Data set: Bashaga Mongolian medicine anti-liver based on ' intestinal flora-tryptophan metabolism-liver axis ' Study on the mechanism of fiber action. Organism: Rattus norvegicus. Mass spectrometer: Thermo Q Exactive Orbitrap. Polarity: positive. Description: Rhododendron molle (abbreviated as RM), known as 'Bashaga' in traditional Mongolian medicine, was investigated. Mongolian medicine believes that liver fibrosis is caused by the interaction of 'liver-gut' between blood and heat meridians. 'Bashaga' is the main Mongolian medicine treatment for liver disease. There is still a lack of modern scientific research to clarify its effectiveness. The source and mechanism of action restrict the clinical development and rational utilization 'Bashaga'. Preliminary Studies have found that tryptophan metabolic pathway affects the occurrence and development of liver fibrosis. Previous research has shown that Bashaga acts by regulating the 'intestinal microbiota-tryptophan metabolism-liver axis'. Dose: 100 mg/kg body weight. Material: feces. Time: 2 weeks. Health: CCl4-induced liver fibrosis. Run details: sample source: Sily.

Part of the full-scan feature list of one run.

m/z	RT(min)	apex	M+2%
332.3151	5.58	4.6e5	-
162.0549	5.58	4.4e5	-
357.2969	5.62	1.6e6	-
270.2789	5.62	1.6e6	-
443.2402	5.62	1.6e6	-
403.2470	5.62	6.2e5	-
474.3282	5.62	5.4e5	-
517.3502	5.62	5.0e5	-
519.2765	5.62	4.4e5	-
427.2451	5.62	3.8e5	-
504.3114	5.62	3.7e5	-
117.0701	5.62	3.4e5	-
273.2210	5.62	3.2e5	-
357.3215	5.62	3.2e5	-
543.3290	5.62	3.0e5	-
681.4522	5.62	2.4e5	-
497.2876	5.62	2.4e5	-
165.0909	5.62	2.2e5	-
357.2420	5.65	1.4e6	-
489.3195	5.65	1.4e6	-
193.1222	5.65	1.2e6	-
249.1847	5.65	1.2e6	-
608.4187	5.65	1.1e6	-
487.3036	5.65	1.0e6	-
217.1950	5.65	1.0e6	-
109.1015	5.65	9.4e5	-
173.1325	5.65	8.9e5	-
163.1116	5.65	8.6e5	-
445.2941	5.65	8.0e5	-
326.3049	5.65	7.7e5	-
205.1587	5.65	6.8e5	-
215.1430	5.65	6.1e5	-
175.1117	5.65	6.0e5	-
287.2002	5.65	5.7e5	-
464.3576	5.65	5.5e5	-
327.2681	5.65	5.0e5	-
123.1170	5.65	4.3e5	-
257.1897	5.65	2.6e5	-
511.3031	5.65	2.5e5	-
129.0700	5.65	1.6e5	-
616.4045	5.69	1.9e6	-
257.2260	5.69	1.9e6	-
163.1480	5.69	1.7e6	-
301.2155	5.69	1.5e6	-
159.1168	5.69	1.5e6	-
501.3191	5.69	1.3e6	-
167.1066	5.69	1.3e6	-
167.0128	5.69	1.2e6	-
105.0703	5.69	1.2e6	-
488.2452	5.69	1.2e6	105
145.1012	5.69	1.2e6	-
804.5638	5.69	1.2e6	-
187.1480	5.69	1.2e6	-
812.5499	5.69	1.1e6	-
185.1324	5.69	1.1e6	-
209.1535	5.69	9.6e5	-
107.0860	5.69	9.5e5	-
169.1222	5.69	9.0e5	-
131.0856	5.69	8.2e5	-
291.2316	5.69	7.6e5	-
620.3178	5.69	7.6e5	-
473.3622	5.69	7.6e5	-
315.2317	5.69	7.4e5	-
412.2452	5.69	7.4e5	-
485.2877	5.69	7.4e5	-
189.1273	5.69	7.0e5	-
177.1273	5.69	7.0e5	-
297.2571	5.69	6.9e5	-
241.1946	5.69	6.9e5	-
149.0961	5.69	6.7e5	-
151.1117	5.69	6.2e5	-
211.1481	5.69	5.9e5	-
469.2926	5.69	5.5e5	-
415.2826	5.69	5.2e5	-
171.1167	5.69	4.9e5	-
467.2771	5.69	4.9e5	-
823.5380	5.69	4.8e5	-
519.3657	5.69	4.8e5	-
155.1064	5.69	2.8e5	-
143.0856	5.69	2.7e5	-
801.5853	5.69	2.7e5	-
128.0621	5.69	2.1e5	-
357.3082	5.73	1.8e6	-
263.2367	5.73	1.3e6	-
497.3236	5.73	1.1e6	-
125.9864	5.73	8.3e5	-
299.2579	5.73	6.4e5	-
223.1691	5.73	6.3e5	-
487.2375	5.73	5.5e5	-
513.3182	5.73	5.4e5	-
438.3430	5.73	4.6e5	-
513.3552	5.73	4.6e5	-
179.1066	5.73	4.3e5	-
273.1846	5.73	4.1e5	-
451.2145	5.73	3.5e5	-
515.2977	5.73	3.3e5	-
679.4376	5.73	3.2e5	-
191.1065	5.73	1.5e5	-
286.2737	5.76	2.1e6	-
270.3282	5.76	7.3e5	-
381.3148	5.76	6.1e5	-
457.2955	5.76	4.6e5	-
584.3268	5.76	3.8e5	-
435.3466	5.76	3.5e5	-
151.0352	5.76	2.6e5	-
635.3191	5.80	1.9e6	-
317.2474	5.80	1.7e6	-
158.1539	5.80	1.5e6	-
466.3348	5.80	1.2e6	-
445.3308	5.80	1.0e6	-
110.5219	5.80	5.2e5	-
299.2364	5.80	3.7e5	-
208.0602	5.80	3.6e5	-
200.2272	5.80	3.3e5	-
496.3629	5.80	2.7e5	-
237.1483	5.80	2.0e5	-
305.1855	5.83	1.9e6	-
330.2999	5.83	1.9e6	-
177.1637	5.83	1.7e6	-
503.3360	5.83	1.2e6	-
432.3093	5.83	1.0e6	-
318.1592	5.83	8.7e5	-
293.1856	5.83	7.3e5	-
463.3047	5.83	4.4e5	-
454.3397	5.83	3.8e5	-
369.2782	5.83	2.2e5	-
309.2420	5.83	2.2e5	-
473.3251	5.87	1.8e6	-
225.1483	5.87	1.6e6	-
156.1204	5.87	8.4e5	-
593.3318	5.87	5.8e5	-
380.3271	5.87	5.0e5	-
488.3732	5.87	3.6e5	-
498.2711	5.87	3.6e5	-
746.4154	5.87	3.4e5	-
248.1484	5.87	2.8e5	-
245.1535	5.87	2.6e5	-
150.0267	5.87	2.1e5	-
153.0910	5.87	1.9e5	-
258.2790	5.90	1.1e6	-
167.0703	5.90	3.5e5	-
401.3385	5.90	3.3e5	-
281.2111	5.90	3.3e5	-
193.0861	5.90	2.0e5	-
558.3844	5.94	2.1e6	-
122.5473	5.94	9.2e5	-
109.0227	5.94	7.0e5	-
110.5221	5.94	6.6e5	-
102.5359	5.94	4.5e5	-
563.3376	5.94	2.7e5	-
409.2946	5.94	2.5e5	-
432.3832	5.94	2.3e5	-
199.1805	5.94	1.7e5	-
751.3707	5.94	1.6e5	-
110.5189	5.94	1.6e5	-
437.3048	5.97	1.8e6	-
284.3310	5.97	1.7e6	-
396.3105	5.97	1.5e6	-
413.2662	5.97	1.4e6	-
448.3244	5.97	1.4e6	-
403.2954	5.97	1.2e6	-
431.2767	5.97	1.0e6	-
443.2884	5.97	1.0e6	-
327.2680	5.97	8.2e5	-
470.2750	5.97	6.8e5	-
351.3368	5.97	6.5e5	-
465.2997	5.97	4.9e5	-
541.3570	5.97	3.3e5	-
264.1319	5.97	2.6e5	-
124.0395	5.97	2.3e5	-
367.2473	5.97	1.8e5	-
277.1796	6.01	1.3e6	-
256.1457	6.01	9.9e5	-
369.3473	6.01	7.8e5	-
399.2127	6.01	6.4e5	-
451.3203	6.01	5.6e5	-
262.1436	6.01	5.4e5	-
372.3107	6.01	4.7e5	-
315.2318	6.01	4.1e5	-
414.2976	6.01	4.1e5	-
316.3208	6.01	4.1e5	-
263.1641	6.01	4.0e5	-
537.3405	6.01	4.0e5	-
349.2372	6.01	2.4e5	-
319.2265	6.01	2.4e5	-
475.2514	6.01	2.0e5	-
660.4513	6.01	1.8e5	-
107.0859	6.05	9.2e5	-
121.0235	6.05	1.4e5	-
337.2521	6.08	2.0e6	-
332.3156	6.08	1.4e6	-
165.9829	6.08	1.2e6	-
109.5220	6.08	8.2e5	-
171.9929	6.08	5.9e5	-
158.9614	6.08	5.9e5	-
100.5104	6.08	5.7e5	-
113.0170	6.08	4.6e5	-
132.0809	6.08	3.3e5	-
199.9879	6.08	3.2e5	-
108.5179	6.08	3.0e5	-
